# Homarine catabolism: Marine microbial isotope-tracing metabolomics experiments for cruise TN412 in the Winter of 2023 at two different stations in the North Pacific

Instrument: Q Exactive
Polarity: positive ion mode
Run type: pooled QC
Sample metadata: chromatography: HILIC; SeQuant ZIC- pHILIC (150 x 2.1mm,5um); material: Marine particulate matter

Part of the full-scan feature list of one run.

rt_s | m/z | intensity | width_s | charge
81 | 485.359 | 7.2e4 | 20 | -
81 | 522.294 | 5.7e4 | 14 | -
81 | 112.421 | 5.6e4 | 11 | -
81 | 393.195 | 4.7e4 | 12 | -
81 | 542.317 | 3.3e4 | 17 | -
83 | 515.290 | 9.5e4 | 14 | -
83 | 420.223 | 3.8e4 | 22 | -
83 | 412.327 | 3.7e4 | 12 | -
83 | 446.236 | 2.6e4 | 6 | -
84 | 364.197 | 7.5e4 | 22 | -
85 | 384.296 | 1.2e5 | 15 | -
85 | 464.252 | 7.3e4 | 10 | -
85 | 408.223 | 6.7e4 | 22 | -
85 | 352.197 | 5.0e4 | 14 | -
85 | 450.234 | 3.8e4 | 27 | -
85 | 280.191 | 2.6e4 | 9 | -
86 | 348.202 | 2.1e5 | 17 | -
86 | 392.192 | 2.0e5 | 22 | -
86 | 416.228 | 1.0e5 | 12 | -
86 | 367.269 | 5.4e4 | 11 | -
86 | 251.985 | 3.7e4 | 44 | -
86 | 684.344 | 3.1e4 | 22 | -
86 | 382.130 | 2.8e4 | 11 | -
86 | 143.154 | 2.6e4 | 24 | -
86 | 295.190 | 2.5e4 | 7 | -
87 | 267.123 | 4.9e4 | 19 | -
87 | 479.300 | 4.3e4 | 8 | -
87 | 331.209 | 4.2e4 | 10 | -
87 | 288.290 | 3.6e4 | 52 | -
87 | 356.280 | 2.9e4 | 14 | -
87 | 96.045 | 2.5e4 | 9 | -
87 | 315.301 | 2.4e4 | 7 | -
87 | 227.294 | 2.3e4 | 6 | -
88 | 354.285 | 1.3e5 | 10 | -
88 | 260.151 | 5.2e4 | 19 | -
88 | 340.248 | 4.6e4 | 16 | -
88 | 540.301 | 3.7e4 | 25 | -
88 | 370.295 | 3.6e4 | 13 | -
88 | 385.299 | 3.0e4 | 7 | -
88 | 642.332 | 2.5e4 | 7 | -
88 | 249.185 | 2.3e4 | 6 | -
88 | 445.234 | 7.2e4 | 14 | 1
88 | 325.126 | 4.8e4 | 17 | -
88 | 338.218 | 2.9e4 | 8 | -
88 | 266.007 | 2.6e4 | 28 | -
89 | 434.243 | 8.6e4 | 15 | 1
89 | 318.300 | 5.2e4 | 25 | -
89 | 356.243 | 4.6e4 | 22 | -
89 | 344.243 | 4.1e4 | 19 | -
89 | 349.205 | 4.0e4 | 20 | -
89 | 362.233 | 3.9e4 | 22 | -
89 | 357.967 | 3.1e4 | 43 | -
89 | 104.037 | 2.6e4 | 6 | -
90 | 326.254 | 1.0e5 | 17 | -
90 | 191.128 | 5.4e4 | 14 | -
90 | 354.227 | 3.5e4 | 11 | -
90 | 112.200 | 2.7e4 | 32 | -
91 | 586.307 | 9.9e4 | 19 | 1
91 | 101.060 | 5.6e4 | 14 | -
91 | 339.184 | 3.4e4 | 8 | -
91 | 360.253 | 3.4e4 | 5 | -
91 | 372.274 | 3.4e4 | 9 | -
91 | 398.994 | 3.1e4 | 26 | -
91 | 508.275 | 2.7e4 | 11 | -
91 | 390.227 | 2.6e4 | 9 | -
92 | 158.154 | 9.5e4 | 14 | -
92 | 317.215 | 5.9e4 | 17 | -
92 | 354.212 | 3.7e4 | 28 | -
92 | 101.071 | 3.4e4 | 15 | -
92 | 273.167 | 3.3e4 | 7 | -
92 | 394.208 | 2.9e4 | 15 | -
93 | 309.227 | 1.8e5 | 18 | -
93 | 115.123 | 1.1e5 | 36 | -
93 | 421.258 | 1.1e5 | 7 | -
93 | 346.223 | 6.6e4 | 19 | -
93 | 324.238 | 5.4e4 | 20 | -
93 | 380.280 | 5.3e4 | 24 | -
93 | 376.199 | 5.3e4 | 7 | -
93 | 330.264 | 5.1e4 | 17 | -
93 | 304.285 | 4.5e4 | 31 | -
93 | 384.238 | 4.2e4 | 30 | -
93 | 303.144 | 4.1e4 | 16 | -
93 | 191.164 | 4.0e4 | 13 | -
93 | 181.122 | 3.9e4 | 44 | -
93 | 239.149 | 2.6e4 | 14 | -
94 | 296.243 | 1.3e5 | 7 | -
94 | 119.086 | 6.0e4 | 22 | -
94 | 211.097 | 3.9e4 | 17 | -
94 | 392.243 | 3.8e4 | 29 | -
94 | 364.233 | 3.4e4 | 18 | -
94 | 360.217 | 3.3e4 | 11 | -
94 | 239.128 | 3.2e4 | 24 | -
94 | 340.212 | 2.9e4 | 9 | -
94 | 354.264 | 2.8e4 | 5 | -
94 | 316.248 | 2.8e4 | 17 | -
94 | 318.228 | 2.7e4 | 10 | -
94 | 394.222 | 2.5e4 | 5 | -
94 | 270.207 | 2.4e4 | 7 | -
94 | 214.180 | 2.3e4 | 7 | -
95 | 251.185 | 1.6e5 | 12 | 1
95 | 322.186 | 1.3e5 | 10 | -
95 | 271.115 | 7.3e4 | 8 | -
95 | 378.228 | 4.1e4 | 23 | -
95 | 668.349 | 4.1e4 | 8 | -
95 | 408.239 | 3.8e4 | 21 | -
95 | 330.228 | 3.8e4 | 20 | -
95 | 636.323 | 3.7e4 | 16 | -
95 | 331.190 | 3.2e4 | 17 | -
95 | 313.143 | 3.2e4 | 29 | -
95 | 195.138 | 3.2e4 | 7 | -
95 | 149.014 | 3.1e4 | 12 | -
95 | 315.195 | 3.1e4 | 11 | -
95 | 376.212 | 3.0e4 | 15 | -
95 | 177.055 | 2.9e4 | 34 | -
95 | 398.182 | 2.7e4 | 4 | -
95 | 380.207 | 2.7e4 | 8 | -
95 | 336.217 | 2.7e4 | 7 | -
95 | 364.248 | 2.7e4 | 7 | -
95 | 352.248 | 2.7e4 | 14 | -
95 | 310.201 | 2.3e4 | 10 | -
95 | 95.019 | 2.3e4 | 12 | -
96 | 323.170 | 1.2e5 | 12 | -
96 | 234.134 | 8.7e4 | 8 | -
96 | 112.087 | 6.8e4 | 43 | -
96 | 324.202 | 5.2e4 | 25 | -
96 | 451.218 | 4.9e4 | 10 | -
96 | 302.233 | 4.6e4 | 17 | -
96 | 376.248 | 4.2e4 | 20 | -
96 | 344.207 | 3.2e4 | 22 | -
96 | 348.215 | 2.7e4 | 5 | -
96 | 566.317 | 2.6e4 | 7 | -
96 | 137.096 | 2.4e4 | 18 | -
97 | 340.197 | 6.3e4 | 15 | -
97 | 262.165 | 6.1e4 | 13 | -
97 | 139.112 | 5.0e4 | 14 | -
97 | 380.243 | 4.2e4 | 27 | -
97 | 255.159 | 3.2e4 | 10 | -
97 | 112.175 | 2.9e4 | 6 | -
97 | 342.228 | 2.4e4 | 11 | -
98 | 370.207 | 1.2e5 | 12 | -
98 | 173.081 | 1.0e5 | 10 | -
98 | 229.107 | 6.4e4 | 15 | -
98 | 538.286 | 4.9e4 | 26 | -
98 | 113.060 | 4.8e4 | 18 | -
98 | 382.259 | 4.8e4 | 24 | -
98 | 155.070 | 4.5e4 | 11 | -
98 | 207.159 | 4.3e4 | 11 | -
98 | 327.142 | 4.3e4 | 12 | -
98 | 237.134 | 3.6e4 | 6 | -
98 | 209.154 | 3.4e4 | 23 | -
98 | 192.138 | 3.4e4 | 20 | -
98 | 433.207 | 3.0e4 | 11 | -
98 | 111.044 | 2.9e4 | 10 | -
98 | 260.222 | 2.9e4 | 9 | -
98 | 548.270 | 2.7e4 | 11 | -
99 | 473.198 | 1.8e5 | 38 | -
99 | 368.228 | 1.4e5 | 10 | -
99 | 221.170 | 1.3e5 | 32 | 2
99 | 410.202 | 1.3e5 | 11 | -
99 | 107.071 | 1.0e5 | 9 | -
99 | 256.167 | 8.7e4 | 7 | -
99 | 300.217 | 8.2e4 | 9 | -
99 | 105.070 | 8.1e4 | 29 | -
99 | 89.060 | 7.6e4 | 8 | -
99 | 208.191 | 6.1e4 | 7 | -
99 | 140.011 | 5.9e4 | 7 | -
99 | 290.160 | 5.0e4 | 11 | -
99 | 272.186 | 4.8e4 | 30 | -
99 | 416.249 | 4.7e4 | 17 | -
99 | 368.243 | 4.1e4 | 16 | -
99 | 310.186 | 4.0e4 | 15 | -
99 | 273.254 | 4.0e4 | 24 | -
99 | 396.223 | 4.0e4 | 17 | -
99 | 398.239 | 3.7e4 | 9 | -
99 | 478.264 | 3.5e4 | 13 | -
99 | 218.111 | 3.4e4 | 10 | -
99 | 269.211 | 3.3e4 | 9 | -
99 | 129.070 | 3.1e4 | 15 | -
99 | 209.117 | 2.5e4 | 4 | -
99 | 310.061 | 2.4e4 | 17 | -
99 | 118.123 | 2.3e4 | 5 | -
100 | 211.109 | 1.2e5 | 7 | -
100 | 364.212 | 5.7e4 | 20 | -
100 | 332.280 | 4.9e4 | 13 | -
100 | 288.217 | 3.8e4 | 22 | -
100 | 302.269 | 3.7e4 | 20 | -
100 | 324.217 | 3.6e4 | 33 | -
100 | 334.295 | 3.4e4 | 18 | -
100 | 251.201 | 3.1e4 | 20 | -
100 | 314.233 | 3.1e4 | 10 | -
100 | 612.322 | 3.1e4 | 18 | -
100 | 352.197 | 2.8e4 | 9 | -
100 | 236.186 | 2.5e4 | 7 | -
100 | 255.073 | 2.4e4 | 6 | -
100 | 298.186 | 5.4e4 | 12 | -
100 | 394.259 | 4.3e4 | 26 | -
100 | 107.086 | 3.7e4 | 51 | -
100 | 289.257 | 3.6e4 | 21 | -
100 | 123.117 | 3.5e4 | 24 | -
100 | 378.264 | 3.4e4 | 31 | -
100 | 254.160 | 3.1e4 | 8 | -
100 | 163.075 | 3.1e4 | 36 | -
100 | 77.039 | 2.7e4 | 36 | -
100 | 109.076 | 2.6e4 | 9 | -
100 | 87.056 | 2.3e4 | 5 | -
101 | 298.201 | 1.3e5 | 12 | -
101 | 372.223 | 8.5e4 | 12 | -
101 | 552.302 | 7.1e4 | 17 | -
101 | 520.333 | 6.9e4 | 13 | -
101 | 452.249 | 6.7e4 | 11 | -
101 | 474.202 | 4.9e4 | 20 | -
101 | 424.218 | 4.7e4 | 11 | -
101 | 366.176 | 3.8e4 | 10 | -
101 | 147.081 | 3.7e4 | 22 | -
101 | 261.133 | 3.7e4 | 10 | -
101 | 429.226 | 3.2e4 | 8 | -
101 | 149.060 | 3.2e4 | 14 | -
101 | 598.307 | 3.0e4 | 14 | -
101 | 151.112 | 2.9e4 | 8 | -
101 | 370.221 | 2.7e4 | 4 | -
101 | 282.191 | 2.6e4 | 7 | -
101 | 200.165 | 2.3e4 | 5 | -
101 | 141.091 | 2.3e4 | 8 | -
102 | 87.092 | 7.4e4 | 56 | -
102 | 112.421 | 5.6e4 | 16 | -
102 | 272.222 | 3.2e4 | 23 | -
102 | 117.091 | 3.2e4 | 13 | -
102 | 130.958 | 2.3e4 | 6 | -
103 | 73.065 | 9.4e4 | 20 | -
103 | 216.196 | 8.4e4 | 12 | -
103 | 149.117 | 5.5e4 | 13 | -
103 | 115.076 | 5.5e4 | 17 | -
103 | 135.081 | 3.6e4 | 16 | -
103 | 334.186 | 3.6e4 | 8 | -
103 | 382.222 | 2.9e4 | 17 | -
103 | 284.206 | 2.9e4 | 14 | -
103 | 218.139 | 2.3e4 | 7 | -
104 | 93.070 | 1.7e5 | 434 | -
104 | 476.307 | 1.1e5 | 19 | -
104 | 326.196 | 1.1e5 | 10 | -
104 | 121.065 | 1.0e5 | 19 | -
104 | 172.133 | 9.0e4 | 10 | -
104 | 109.102 | 8.5e4 | 17 | -
104 | 183.102 | 5.4e4 | 11 | -
104 | 97.065 | 5.3e4 | 17 | -
104 | 270.191 | 5.1e4 | 9 | -
104 | 155.107 | 4.8e4 | 16 | -
104 | 284.187 | 4.2e4 | 20 | -
104 | 410.254 | 3.6e4 | 32 | -
104 | 186.149 | 3.2e4 | 27 | -
104 | 431.384 | 3.0e4 | 13 | -
104 | 436.218 | 2.8e4 | 21 | -
104 | 436.254 | 2.7e4 | 15 | -
104 | 60.082 | 2.5e4 | 10 | -
105 | 288.253 | 1.7e5 | 23 | -
105 | 96.081 | 1.6e5 | 47 | -
105 | 253.144 | 6.5e4 | 10 | -
105 | 281.138 | 5.0e4 | 16 | -
105 | 246.170 | 4.5e4 | 13 | -
105 | 314.217 | 4.3e4 | 11 | -
105 | 271.178 | 3.7e4 | 18 | -
105 | 217.191 | 3.6e4 | 9 | -
105 | 253.165 | 3.6e4 | 16 | -
105 | 144.138 | 3.2e4 | 12 | -
105 | 304.212 | 3.1e4 | 17 | -
105 | 311.170 | 3.0e4 | 10 | -
105 | 356.228 | 2.8e4 | 8 | -
105 | 412.269 | 2.8e4 | 5 | -
105 | 398.275 | 2.7e4 | 10 | -
105 | 326.182 | 2.2e4 | 7 | -
106 | 246.243 | 2.1e5 | 22 | 1
106 | 328.197 | 1.7e5 | 9 | 1
106 | 184.170 | 1.4e5 | 14 | -
106 | 156.138 | 1.1e5 | 11 | -
106 | 91.030 | 9.2e4 | 163 | -
106 | 506.260 | 6.8e4 | 12 | -
106 | 194.154 | 6.2e4 | 14 | -
106 | 363.216 | 6.1e4 | 9 | -
106 | 464.249 | 5.2e4 | 12 | -
106 | 478.229 | 4.7e4 | 9 | -
106 | 197.173 | 3.9e4 | 19 | -
106 | 209.139 | 3.4e4 | 7 | -
106 | 292.175 | 3.2e4 | 11 | -
106 | 139.018 | 3.1e4 | 11 | -
106 | 272.258 | 2.9e4 | 17 | -
106 | 468.213 | 2.8e4 | 5 | -
106 | 402.883 | 2.7e4 | 14 | -
106 | 104.037 | 2.2e4 | 26 | -
107 | 238.201 | 1.0e5 | 7 | -
107 | 358.259 | 7.0e4 | 13 | -
107 | 371.183 | 4.1e4 | 15 | -
107 | 494.259 | 3.8e4 | 15 | -
107 | 123.081 | 3.8e4 | 25 | -
107 | 108.081 | 3.7e4 | 49 | -
107 | 366.227 | 3.6e4 | 20 | -
107 | 112.062 | 3.3e4 | 22 | -
107 | 398.253 | 2.6e4 | 15 | -
107 | 93.045 | 2.6e4 | 8 | -
107 | 182.118 | 2.4e4 | 13 | -
107 | 195.088 | 2.2e4 | 9 | -
108 | 193.144 | 1.5e5 | 8 | -
108 | 343.136 | 1.3e5 | 8 | 1
108 | 210.170 | 6.5e4 | 8 | -
108 | 112.421 | 4.9e4 | 7 | -
108 | 286.202 | 3.7e4 | 14 | -
108 | 480.244 | 3.4e4 | 16 | -
108 | 332.207 | 3.4e4 | 10 | -
109 | 321.155 | 1.6e5 | 7 | -
109 | 135.102 | 1.1e5 | 7 | -
109 | 308.170 | 1.1e5 | 8 | -
109 | 312.181 | 7.9e4 | 11 | -
109 | 212.074 | 5.6e4 | 13 | -
109 | 82.066 | 5.0e4 | 26 | -
109 | 199.181 | 3.5e4 | 63 | -
109 | 362.024 | 2.8e4 | 15 | -
109 | 290.233 | 2.6e4 | 6 | -
109 | 382.244 | 2.3e4 | 12 | -
109 | 318.191 | 2.3e4 | 10 | -
110 | 117.055 | 1.5e5 | 9 | -
110 | 195.123 | 1.1e5 | 10 | -
110 | 171.138 | 7.9e4 | 12 | -
110 | 372.260 | 4.7e4 | 8 | -
110 | 424.185 | 4.4e4 | 7 | -
110 | 270.170 | 3.8e4 | 16 | -
110 | 371.228 | 3.0e4 | 5 | -
110 | 117.102 | 2.9e4 | 11 | -
110 | 324.217 | 2.5e4 | 15 | -
110 | 234.206 | 2.4e4 | 6 | -
111 | 314.196 | 9.8e4 | 15 | -
111 | 327.201 | 9.4e4 | 11 | -
111 | 343.296 | 6.3e4 | 31 | -
111 | 336.202 | 5.9e4 | 12 | -
111 | 418.207 | 5.3e4 | 13 | -
111 | 274.201 | 4.6e4 | 22 | -
111 | 291.144 | 4.4e4 | 6 | -
111 | 380.901 | 3.2e4 | 25 | -
111 | 167.154 | 2.8e4 | 5 | -
111 | 398.995 | 2.5e4 | 6 | -
111 | 315.301 | 2.3e4 | 7 | -
111 | 105.074 | 2.2e4 | 9 | -
112 | 552.265 | 5.6e4 | 17 | -
112 | 350.196 | 4.8e4 | 9 | -
112 | 524.234 | 4.4e4 | 16 | -
112 | 293.191 | 3.9e4 | 5 | -
112 | 420.223 | 3.5e4 | 15 | -
112 | 435.182 | 3.4e4 | 20 | -
112 | 142.123 | 3.4e4 | 27 | -
112 | 291.121 | 3.3e4 | 10 | -
112 | 331.190 | 2.8e4 | 5 | -
112 | 136.076 | 2.7e4 | 7 | -
112 | 290.196 | 2.5e4 | 11 | -
112 | 192.102 | 2.5e4 | 5 | -
113 | 422.239 | 1.5e5 | 11 | -
113 | 215.176 | 5.3e4 | 8 | -
113 | 295.157 | 5.1e4 | 7 | -
113 | 279.171 | 3.7e4 | 8 | -
113 | 158.118 | 3.4e4 | 26 | -
113 | 157.134 | 2.9e4 | 6 | -
113 | 304.176 | 2.2e4 | 7 | -
113 | 482.260 | 9.4e4 | 13 | -
113 | 271.238 | 6.2e4 | 15 | -
113 | 262.238 | 4.7e4 | 26 | -
113 | 454.228 | 4.5e4 | 11 | -
113 | 394.207 | 4.3e4 | 12 | -
113 | 269.139 | 3.4e4 | 16 | -
113 | 212.165 | 3.2e4 | 17 | -
113 | 244.264 | 2.6e4 | 15 | -
113 | 73.077 | 2.6e4 | 7 | -
113 | 446.847 | 2.5e4 | 5 | -
114 | 294.155 | 4.4e4 | 15 | -
114 | 101.060 | 2.6e4 | 13 | -
115 | 532.297 | 5.7e4 | 7 | -
115 | 223.118 | 5.5e4 | 7 | -
115 | 252.025 | 2.7e4 | 12 | -
115 | 567.431 | 2.6e4 | 6 | -
116 | 403.943 | 9.9e4 | 7 | -
116 | 328.233 | 9.0e4 | 7 | -
116 | 112.421 | 5.0e4 | 4 | -
116 | 268.175 | 4.8e4 | 7 | -
116 | 106.066 | 4.6e4 | 31 | -
116 | 248.222 | 3.7e4 | 17 | -
116 | 285.181 | 3.6e4 | 22 | -
116 | 380.158 | 3.1e4 | 4 | -
116 | 228.232 | 2.7e4 | 24 | -
117 | 106.905 | 1.4e5 | 6 | -
117 | 401.943 | 1.0e5 | 7 | -
117 | 356.885 | 8.5e4 | 6 | -
117 | 358.885 | 7.0e4 | 7 | -
117 | 251.131 | 6.5e4 | 8 | -
117 | 323.866 | 6.0e4 | 5 | -
117 | 245.186 | 5.6e4 | 14 | -
117 | 116.071 | 5.3e4 | 9 | -
117 | 192.989 | 5.2e4 | 6 | -
117 | 154.086 | 4.5e4 | 15 | -
117 | 326.181 | 4.4e4 | 7 | -
117 | 466.280 | 4.4e4 | 13 | -
117 | 123.117 | 3.7e4 | 17 | -
117 | 200.128 | 2.8e4 | 5 | -
117 | 437.920 | 2.2e4 | 5 | -
118 | 108.905 | 9.9e4 | 7 | -
